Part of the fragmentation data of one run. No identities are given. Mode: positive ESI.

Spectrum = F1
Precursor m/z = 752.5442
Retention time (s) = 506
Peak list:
72.0291 (4) 86.0492 (35) 87.0519 (2)
88.0647 (18) 89.0693 (2) 90.0449 (100)
91.0477 (5) 94.0185 (4) 95.9986 (10)
156.9536 (2) 439.1978 (1) 495.2665 (5)
551.3273 (5) 552.3382 (1) 607.3890 (6)
608.3885 (2) 615.4918 (2) 663.4593 (5)
664.4603 (2) 685.4376 (30) 686.4434 (10)
687.4464 (4)

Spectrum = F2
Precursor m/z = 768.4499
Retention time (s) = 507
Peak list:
100.0677 (6) 101.0708 (3) 102.0841 (2)
104.0635 (1) 104.9487 (1) 110.0179 (16)
685.4396 (100) 686.4438 (42) 687.4471 (9)
688.4440 (2) 703.4403 (1)

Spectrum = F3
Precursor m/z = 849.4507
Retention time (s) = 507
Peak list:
104.9492 (4) 184.1027 (1) 184.1408 (3)
186.1211 (4) 186.9684 (4) 192.1134 (1)
685.4398 (100) 686.4430 (39) 687.4479 (10)
688.4412 (1) 703.4511 (1)

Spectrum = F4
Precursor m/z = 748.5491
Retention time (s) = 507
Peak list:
72.0288 (2) 83.0124 (7) 84.0331 (6)
86.0487 (100) 87.0502 (3) 88.0655 (17)
90.0445 (64) 134.9649 (2) 156.9550 (2)
363.2061 (2) 495.2692 (3) 496.2578 (2)
551.3336 (3) 552.3250 (3) 587.5510 (2)
607.3890 (4) 663.4570 (6) 664.4518 (2)
685.4468 (18) 686.4489 (7) 687.4426 (4)

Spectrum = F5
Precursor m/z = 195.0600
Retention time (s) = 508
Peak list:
83.0134 (5) 95.0027 (3) 108.9985 (3)
110.0285 (27) 123.0036 (11) 138.0295 (100)
139.0347 (4) 195.0602 (29)

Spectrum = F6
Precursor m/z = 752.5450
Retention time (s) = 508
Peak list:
72.0284 (2) 86.0491 (33) 87.0544 (5)
88.0652 (23) 90.0449 (100) 91.0492 (5)
94.0184 (6) 95.9989 (11) 104.9489 (2)
156.9529 (2) 160.9878 (2) 162.9647 (2)
495.2635 (4) 551.3268 (5) 552.3364 (2)
607.3836 (5) 663.4496 (3) 664.4587 (2)
685.4360 (19) 686.4449 (15) 687.4448 (2)
749.4999 (2)

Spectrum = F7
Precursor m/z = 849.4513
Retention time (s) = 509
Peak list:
104.9483 (3) 182.0726 (1) 184.1078 (1)
184.1411 (3) 186.1190 (5) 186.9666 (5)
192.1117 (1) 685.4407 (100) 686.4419 (44)
687.4454 (12) 688.4503 (1) 703.4436 (1)

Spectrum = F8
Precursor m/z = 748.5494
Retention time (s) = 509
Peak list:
72.0293 (6) 83.0123 (7) 84.0322 (4)
86.0488 (100) 87.0529 (8) 88.0651 (26)
89.0703 (2) 90.0444 (91) 156.9546 (8)
160.9839 (2) 175.0036 (3) 307.0875 (3)
495.2573 (3) 551.3200 (3) 587.5414 (3)
607.3907 (5) 663.4677 (6) 685.4397 (27)
686.4403 (11) 687.4431 (6) 745.4558 (2)
746.4854 (3)

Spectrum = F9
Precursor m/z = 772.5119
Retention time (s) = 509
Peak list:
98.0507 (1) 104.9461 (1) 108.0380 (1)
109.0340 (2) 110.0177 (100) 111.0214 (8)
111.0512 (5) 112.0695 (2) 114.0861 (23)
115.0890 (2) 160.9858 (1) 176.9848 (1)
413.0737 (1) 551.3226 (1) 607.4001 (2)
663.4698 (1) 664.4564 (1) 685.4399 (24)
686.4445 (20) 687.4468 (37) 688.4480 (7)

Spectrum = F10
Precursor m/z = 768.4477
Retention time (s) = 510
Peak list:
100.0675 (5) 101.0706 (2) 102.0821 (3)
104.9485 (2) 110.0178 (15) 685.4378 (100)
686.4407 (44) 687.4437 (9) 688.4479 (2)
703.4476 (1)

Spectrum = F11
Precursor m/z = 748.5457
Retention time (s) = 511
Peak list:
83.0117 (8) 84.0326 (5) 86.0486 (100)
87.0519 (5) 88.0655 (16) 90.0441 (85)
156.9536 (7) 230.0192 (2) 323.1432 (2)
325.1121 (3) 495.2661 (3) 496.2754 (3)
551.3317 (4) 552.3244 (3) 588.5525 (3)
607.3970 (5) 663.4571 (6) 685.4384 (28)
686.4352 (6) 687.4466 (12) 704.4355 (3)

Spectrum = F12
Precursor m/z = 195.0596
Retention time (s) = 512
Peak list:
71.9298 (3) 83.0106 (5) 108.9963 (3)
110.0289 (25) 122.0564 (3) 123.0033 (15)
138.0291 (100) 139.0309 (6) 195.0597 (23)

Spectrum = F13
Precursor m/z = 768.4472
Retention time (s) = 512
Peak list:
100.0674 (5) 101.0695 (2) 102.0827 (3)
104.0629 (3) 104.9487 (2) 110.0175 (15)
175.0034 (1) 685.4380 (100) 686.4407 (41)
687.4437 (11) 688.4430 (2)

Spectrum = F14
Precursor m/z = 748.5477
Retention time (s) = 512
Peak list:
72.0315 (3) 86.0493 (100) 87.0509 (6)
88.0641 (18) 90.0449 (75) 156.9511 (7)
160.9879 (3) 551.3324 (4) 587.5668 (4)
607.3921 (6) 608.4079 (3) 610.4036 (3)
663.4554 (7) 664.4595 (4) 685.4340 (19)
686.4382 (5) 687.4495 (5) 704.4337 (4)
705.4521 (3)

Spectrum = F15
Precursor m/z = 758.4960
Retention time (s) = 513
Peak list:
94.0185 (2) 95.9992 (14) 96.9994 (1)
97.0300 (2) 98.0514 (45) 99.0542 (3)
100.0677 (100) 101.0719 (3) 495.2603 (3)
551.3242 (3) 552.3295 (2) 607.3939 (3)
608.3908 (1) 615.4980 (2) 616.5090 (1)
663.4568 (2)

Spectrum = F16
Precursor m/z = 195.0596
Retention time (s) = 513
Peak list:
80.9950 (2) 83.0097 (5) 108.0157 (3)
108.9967 (3) 110.0294 (12) 111.0123 (3)
123.0051 (8) 135.0554 (2) 138.0294 (100)
139.0305 (6) 152.0358 (2) 195.0592 (25)

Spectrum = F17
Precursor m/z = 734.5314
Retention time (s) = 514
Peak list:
72.0293 (100) 74.0454 (65) 75.0502 (5)
156.9554 (5) 495.2622 (11) 496.2645 (6)
551.3438 (10) 552.3367 (7) 553.3292 (6)
559.5208 (6) 607.3906 (15) 608.3929 (6)
663.4552 (15) 664.4547 (7) 689.4511 (6)
690.4738 (8) 731.1912 (7) 731.6160 (5)
734.5267 (7)

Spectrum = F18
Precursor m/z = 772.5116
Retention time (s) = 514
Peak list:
110.0179 (100) 111.0210 (7) 111.0514 (3)
112.0297 (1) 112.0681 (3) 114.0859 (22)
115.0891 (3) 116.0657 (2) 156.9541 (2)
176.9842 (1) 608.4033 (1) 615.4853 (1)
685.4380 (17) 686.4436 (19) 687.4478 (31)
688.4498 (5) 770.4151 (1)

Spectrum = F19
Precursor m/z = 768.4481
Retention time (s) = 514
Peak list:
100.0673 (6) 101.0706 (2) 102.0848 (2)
104.0640 (1) 104.9493 (1) 110.0179 (14)
685.4393 (100) 686.4431 (38) 687.4449 (12)
688.4457 (2)

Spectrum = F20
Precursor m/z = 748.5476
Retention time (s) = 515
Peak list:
72.0307 (7) 83.0125 (9) 84.0318 (6)
86.0488 (100) 87.0506 (3) 88.0648 (30)
90.0448 (65) 156.9536 (11) 160.9840 (6)
237.0122 (4) 317.0709 (3) 525.9808 (3)
552.3214 (2) 559.5190 (3) 607.3918 (4)
663.4703 (2) 685.4379 (21) 686.4450 (7)
687.4490 (8)

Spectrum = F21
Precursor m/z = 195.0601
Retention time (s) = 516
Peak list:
83.0127 (7) 107.0294 (4) 108.9972 (5)
110.0294 (32) 111.0357 (2) 123.0058 (6)
138.0295 (100) 139.0340 (5) 195.0582 (22)

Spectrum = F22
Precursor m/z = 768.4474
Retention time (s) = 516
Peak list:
100.0684 (9) 101.0697 (3) 102.0840 (3)
104.0630 (3) 104.9482 (2) 110.0179 (19)
175.0041 (1) 176.0382 (1) 615.4881 (2)
685.4392 (100) 686.4404 (41) 687.4446 (11)
688.4429 (2) 703.4536 (2)

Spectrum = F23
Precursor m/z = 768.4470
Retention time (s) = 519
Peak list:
100.0679 (7) 101.0717 (3) 102.0844 (3)
104.0626 (3) 104.9473 (2) 107.9252 (1)
110.0184 (18) 111.0225 (2) 160.9855 (2)
175.0034 (3) 176.9817 (4) 177.0224 (2)
179.0000 (1) 181.0569 (1) 253.1210 (1)
615.4949 (4) 663.4789 (1) 685.4390 (100)
686.4425 (49) 687.4462 (11) 688.4421 (3)

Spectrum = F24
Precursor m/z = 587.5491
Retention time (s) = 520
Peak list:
132.9477 (2) 160.9856 (3) 175.0050 (3)
196.9702 (2) 283.2638 (2) 331.9048 (2)
355.9128 (2) 399.0616 (2) 519.2513 (3)
531.3864 (2) 579.9305 (2) 580.9332 (2)
585.5334 (12) 587.5485 (100)

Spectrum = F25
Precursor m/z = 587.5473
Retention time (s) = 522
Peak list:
104.9461 (2) 162.9646 (2) 267.0984 (2)
282.2581 (2) 402.2506 (2) 519.2598 (1)
561.9090 (3) 565.8983 (2) 579.9254 (2)
581.9261 (2) 585.2845 (2) 585.5313 (12)
587.5471 (100)

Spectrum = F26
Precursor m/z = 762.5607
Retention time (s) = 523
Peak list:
95.9996 (4) 98.0514 (25) 99.0543 (3)
100.0672 (100) 101.0709 (8) 102.0835 (2)
175.0013 (1) 552.3236 (1) 607.3929 (1)
616.5001 (1) 685.4374 (13) 686.4372 (4)
762.5598 (1)

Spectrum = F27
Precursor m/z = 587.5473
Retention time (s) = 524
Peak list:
156.9535 (2) 195.0614 (2) 242.9969 (2)
377.1898 (2) 497.2746 (2) 561.9099 (1)
565.9134 (2) 579.9102 (2) 585.4515 (2)
585.5317 (12) 587.5465 (100)

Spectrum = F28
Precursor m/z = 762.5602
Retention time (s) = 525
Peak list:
95.9987 (4) 98.0512 (24) 99.0572 (2)
100.0673 (100) 101.0708 (7) 102.0829 (4)
607.3848 (1) 616.5069 (1) 663.4528 (1)
685.4349 (14) 686.4411 (3)

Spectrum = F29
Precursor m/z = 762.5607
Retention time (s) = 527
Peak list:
95.9986 (3) 97.0299 (1) 98.0510 (21)
99.0554 (2) 100.0675 (100) 101.0711 (5)
102.0827 (3) 607.3846 (2) 664.4525 (1)
685.4366 (15) 686.4373 (3)

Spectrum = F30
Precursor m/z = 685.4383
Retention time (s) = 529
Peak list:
685.4375 (100)

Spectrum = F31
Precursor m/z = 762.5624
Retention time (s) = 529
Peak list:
95.9986 (2) 98.0511 (23) 100.0676 (100)
101.0703 (6) 102.0836 (3) 607.3972 (1)
664.4673 (1) 685.4399 (14) 686.4423 (3)

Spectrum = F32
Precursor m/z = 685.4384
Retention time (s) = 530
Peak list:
685.4380 (100)

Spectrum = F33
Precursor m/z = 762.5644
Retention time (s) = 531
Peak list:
97.0292 (2) 98.0516 (25) 99.0555 (3)
100.0680 (100) 101.0708 (8) 102.0828 (2)
186.9692 (1) 607.3785 (1) 608.3933 (1)
685.4377 (16) 686.4427 (2)

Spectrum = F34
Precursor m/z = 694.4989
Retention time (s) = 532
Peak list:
120.9479 (2) 156.9537 (3) 160.9836 (2)
196.9661 (3) 439.1974 (10) 495.2610 (68)
496.2657 (23) 497.2710 (4) 519.2557 (3)
551.2693 (2) 551.3248 (100) 552.3308 (33)
553.3326 (9) 607.3922 (90) 608.3956 (48)
609.3945 (7) 615.4964 (4) 616.5004 (2)
616.5804 (2) 663.4556 (79) 664.4600 (30)
665.4543 (4)

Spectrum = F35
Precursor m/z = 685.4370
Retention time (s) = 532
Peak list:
685.4371 (100)

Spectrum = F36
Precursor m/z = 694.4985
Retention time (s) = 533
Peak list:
156.9547 (3) 176.9825 (3) 186.9682 (3)
295.0969 (3) 383.1331 (3) 439.1966 (12)
495.2597 (77) 496.2653 (23) 497.2650 (4)
551.3251 (93) 552.3286 (28) 553.3411 (5)
554.3376 (2) 607.3887 (100) 608.3949 (46)
609.3977 (7) 610.4048 (3) 615.4874 (4)
663.4559 (65) 664.4625 (26) 665.4589 (8)
691.4395 (2)

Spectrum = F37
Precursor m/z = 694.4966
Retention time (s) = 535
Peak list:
120.9454 (3) 160.9895 (3) 175.0045 (2)
191.0012 (3) 195.0700 (3) 363.1722 (2)
439.1952 (9) 440.2055 (3) 495.2613 (70)
496.2648 (15) 497.2654 (5) 551.3250 (100)
552.3289 (34) 553.3264 (7) 607.3885 (92)
608.3918 (42) 609.3942 (11) 615.4935 (7)
616.5034 (3) 663.4534 (69) 664.4520 (27)
665.4598 (9)

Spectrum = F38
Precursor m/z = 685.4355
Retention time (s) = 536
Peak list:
685.4359 (100)

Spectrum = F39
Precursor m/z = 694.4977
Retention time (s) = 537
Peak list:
104.9481 (3) 134.9653 (6) 176.9899 (4)
184.8558 (3) 295.0973 (3) 439.1949 (12)
495.2597 (66) 496.2607 (20) 497.2622 (3)
551.3252 (77) 552.3273 (34) 553.3347 (6)
607.3877 (100) 608.3931 (45) 609.3962 (11)
615.4995 (5) 615.5829 (4) 663.4558 (69)
664.4573 (32) 665.4605 (3) 691.3490 (4)
692.5092 (3)

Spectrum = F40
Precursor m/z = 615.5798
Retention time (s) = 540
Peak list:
160.9851 (1) 162.9660 (1) 186.9673 (1)
613.3181 (1) 613.5535 (1) 615.5803 (100)

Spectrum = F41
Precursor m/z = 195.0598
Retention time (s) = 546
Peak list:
95.0045 (4) 110.0285 (21) 123.0041 (17)
124.0684 (4) 138.0296 (100) 139.0309 (5)
195.0599 (25)

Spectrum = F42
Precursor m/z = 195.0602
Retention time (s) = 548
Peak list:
71.9311 (4) 83.0120 (7) 107.0285 (9)
108.9960 (3) 110.0288 (18) 123.0039 (14)
138.0291 (100) 139.0274 (4) 195.0605 (27)

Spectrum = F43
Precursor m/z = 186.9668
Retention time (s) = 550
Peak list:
104.9492 (100) 107.0317 (6) 144.0446 (10)
158.0633 (6)

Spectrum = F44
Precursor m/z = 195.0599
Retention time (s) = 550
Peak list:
83.0122 (5) 92.0040 (2) 108.9973 (6)
110.0286 (20) 123.0045 (14) 136.0378 (3)
138.0298 (100) 139.0310 (8) 147.0297 (2)
154.0341 (3) 195.0602 (21)

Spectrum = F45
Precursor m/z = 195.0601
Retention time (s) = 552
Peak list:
71.9328 (1) 83.0106 (3) 95.0071 (1)
96.9948 (1) 107.0295 (2) 108.9979 (1)
110.0287 (27) 111.0326 (1) 123.0029 (14)
138.0292 (100) 139.0336 (5) 195.0599 (29)

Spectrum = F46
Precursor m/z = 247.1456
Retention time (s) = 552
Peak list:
80.8981 (10) 83.0119 (5) 104.9506 (9)
107.9232 (11) 124.0471 (100) 125.0514 (8)
148.0519 (24) 165.0793 (16)

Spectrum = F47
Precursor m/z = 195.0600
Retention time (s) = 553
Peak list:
68.9917 (2) 83.0126 (5) 108.9983 (3)
110.0289 (24) 111.0153 (1) 123.0028 (13)
124.0080 (1) 138.0296 (100) 139.0318 (6)
195.0596 (28)

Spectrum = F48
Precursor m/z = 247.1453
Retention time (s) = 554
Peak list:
80.8974 (4) 104.9482 (4) 107.0152 (5)
107.9246 (9) 124.0477 (100) 125.0491 (9)
125.9744 (4) 132.0444 (3) 148.0555 (15)
162.9655 (7) 165.0810 (5) 166.0524 (5)
166.0835 (4) 184.8600 (12)

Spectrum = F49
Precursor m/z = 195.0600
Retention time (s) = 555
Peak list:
68.9922 (2) 83.0117 (6) 108.9980 (3)
110.0292 (22) 111.0322 (1) 123.0030 (16)
138.0294 (100) 139.0314 (6) 195.0599 (32)

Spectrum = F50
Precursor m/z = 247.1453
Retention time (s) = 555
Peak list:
80.8997 (6) 104.9479 (7) 107.0151 (9)
107.9230 (5) 124.0477 (100) 125.0519 (10)
148.0516 (20) 165.0800 (12) 184.8597 (7)
190.0456 (5) 230.0725 (4)

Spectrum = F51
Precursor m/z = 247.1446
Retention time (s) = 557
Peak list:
107.0187 (4) 124.0471 (100) 125.0506 (10)
148.0520 (23) 165.0835 (9) 166.0830 (4)
189.0815 (5) 218.0908 (4)

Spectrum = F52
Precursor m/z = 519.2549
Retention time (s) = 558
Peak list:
80.8981 (7) 82.8959 (3) 182.8674 (2)
184.0382 (4) 184.8584 (12) 196.8341 (2)
200.8329 (4) 242.8235 (7) 256.7971 (3)
284.7961 (2) 300.7929 (3) 363.1591 (2)
399.0557 (3) 519.2564 (100)

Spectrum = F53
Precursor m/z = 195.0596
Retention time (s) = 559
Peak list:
68.9930 (2) 83.0116 (5) 108.9967 (3)
110.0289 (24) 111.0129 (1) 111.0292 (1)
123.0027 (14) 138.0293 (100) 139.0327 (4)
195.0592 (31)

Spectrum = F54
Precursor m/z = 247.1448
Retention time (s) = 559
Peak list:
80.8988 (10) 83.0096 (4) 104.9483 (5)
107.0172 (17) 124.0472 (100) 125.0530 (6)
148.0511 (18) 149.0511 (4) 165.0796 (12)
184.8588 (4) 189.0849 (4)

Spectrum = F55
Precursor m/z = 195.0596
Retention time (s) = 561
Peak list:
80.9936 (3) 83.0110 (5) 108.9971 (4)
110.0293 (23) 111.0333 (4) 123.0022 (15)
138.0291 (100) 139.0325 (7) 195.0600 (34)

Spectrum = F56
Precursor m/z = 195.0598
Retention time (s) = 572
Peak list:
68.9927 (1) 83.0118 (4) 90.9008 (3)
108.9970 (3) 110.0289 (23) 123.0027 (14)
132.9208 (8) 138.0293 (100) 139.0320 (6)
142.9182 (2) 150.9344 (7) 155.9402 (1)
195.0600 (29)

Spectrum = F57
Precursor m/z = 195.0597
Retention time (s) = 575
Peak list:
68.9923 (2) 70.9064 (2) 72.8858 (3)
83.0116 (6) 88.9217 (1) 90.9013 (4)
108.9971 (4) 110.0290 (25) 111.0134 (1)
111.9432 (1) 123.0027 (13) 131.9237 (2)
132.9205 (15) 138.0293 (100) 139.0325 (6)
142.9173 (2) 148.9335 (2) 149.9368 (2)
150.9338 (16) 155.9401 (2) 168.9472 (2)
195.0597 (28)

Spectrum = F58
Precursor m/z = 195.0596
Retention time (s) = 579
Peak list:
70.9062 (3) 72.8858 (5) 83.0118 (6)
88.9210 (1) 90.9007 (6) 100.8990 (2)
108.9160 (1) 108.9968 (4) 110.0289 (22)
111.9428 (2) 123.0033 (14) 130.9248 (2)
132.9203 (23) 138.0293 (100) 139.0324 (6)
142.9178 (5) 148.9361 (2) 150.9343 (25)
155.9400 (2) 168.9475 (3) 173.9537 (2)
195.0595 (31)

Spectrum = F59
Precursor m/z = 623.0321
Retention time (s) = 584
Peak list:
331.9392 (9) 351.9476 (6) 353.9410 (5)
393.9605 (17) 395.9558 (4) 413.9695 (11)
415.9640 (10) 455.9819 (15) 457.9776 (5)
475.9877 (19) 477.9833 (35) 478.9806 (4)
540.0039 (84) 541.0061 (9) 558.0143 (28)
623.0319 (100)

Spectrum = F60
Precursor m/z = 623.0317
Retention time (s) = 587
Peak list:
289.9261 (6) 291.9216 (5) 329.9419 (5)
331.9398 (9) 351.9467 (9) 393.9605 (18)
413.9680 (14) 415.9630 (10) 455.9781 (19)
457.9749 (6) 475.9880 (21) 477.9842 (38)
540.0020 (97) 541.0052 (12) 558.0128 (35)
623.0314 (100)

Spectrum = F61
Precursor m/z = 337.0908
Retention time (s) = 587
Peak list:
98.9304 (64) 101.9042 (9) 116.9446 (32)
134.9562 (20) 160.9751 (9) 178.9725 (7)
195.0608 (44) 196.0625 (6) 200.9600 (6)
212.9306 (6) 215.0121 (6) 216.9551 (6)
234.9328 (6) 238.9770 (9) 250.9601 (7)
252.9509 (13) 256.9462 (12) 257.0403 (6)
274.9547 (58) 292.9685 (100) 310.9799 (5)
337.0894 (15)

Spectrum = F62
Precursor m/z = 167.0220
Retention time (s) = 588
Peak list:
80.9970 (23) 95.0032 (42) 108.0036 (26)
110.9881 (20) 111.0142 (65) 115.9875 (31)
117.8931 (25) 118.9034 (23) 120.0389 (26)
121.0370 (20) 123.0441 (22) 123.9750 (45)
124.0471 (22) 124.9950 (28) 138.0400 (40)
139.9638 (53) 140.9151 (56) 141.9875 (31)
144.0031 (38) 148.0404 (100) 149.0466 (67)
153.0088 (21)

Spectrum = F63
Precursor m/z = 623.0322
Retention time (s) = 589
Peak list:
289.9261 (6) 331.9386 (11) 333.9335 (4)
351.9472 (8) 393.9600 (20) 413.9684 (15)
415.9628 (12) 455.9803 (16) 457.9789 (5)
475.9869 (21) 477.9835 (39) 540.0020 (98)
541.0052 (11) 558.0148 (34) 623.0325 (100)

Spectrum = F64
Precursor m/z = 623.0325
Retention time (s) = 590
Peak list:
331.9386 (8) 351.9455 (7) 393.9609 (19)
413.9663 (12) 415.9645 (13) 455.9799 (17)
457.9706 (5) 475.9865 (19) 477.9836 (36)
478.9847 (5) 540.0026 (94) 541.0031 (7)
558.0150 (33) 623.0326 (100)

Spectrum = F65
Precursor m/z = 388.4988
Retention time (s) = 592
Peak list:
172.9763 (7) 192.9386 (8) 193.0540 (6)
194.0515 (9) 195.0592 (100) 210.9489 (10)
212.9796 (7) 216.9984 (6) 222.9427 (10)
234.9314 (8) 246.9237 (10) 248.9189 (19)
250.9491 (8) 252.9517 (10) 255.0017 (9)
282.9020 (21) 292.9688 (8) 296.9588 (7)
304.9733 (8) 306.9073 (7) 322.9789 (11)
327.0356 (7)

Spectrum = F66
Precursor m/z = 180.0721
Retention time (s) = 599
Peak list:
91.0091 (19) 98.9296 (62) 107.9328 (25)
108.0166 (19) 111.0131 (100) 115.9605 (19)
116.9445 (48) 122.0236 (17) 125.9497 (19)
133.0393 (16) 134.0210 (21) 134.9574 (24)
135.0286 (20) 135.0535 (22) 136.0360 (16)
139.9658 (34) 143.9607 (28) 149.0469 (37)
152.9724 (16) 153.0081 (33) 157.9810 (29)
162.0586 (25)

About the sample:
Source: Paenibacillus peoriae
Instrument: impact HD
Material: ground coffee culture extract
Time: day 2
Extract: 50% methanol in water
Data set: Paenibacillus and Pseudomonas | coffee culture | MS POS
Tags: Coffee, Microbial culture
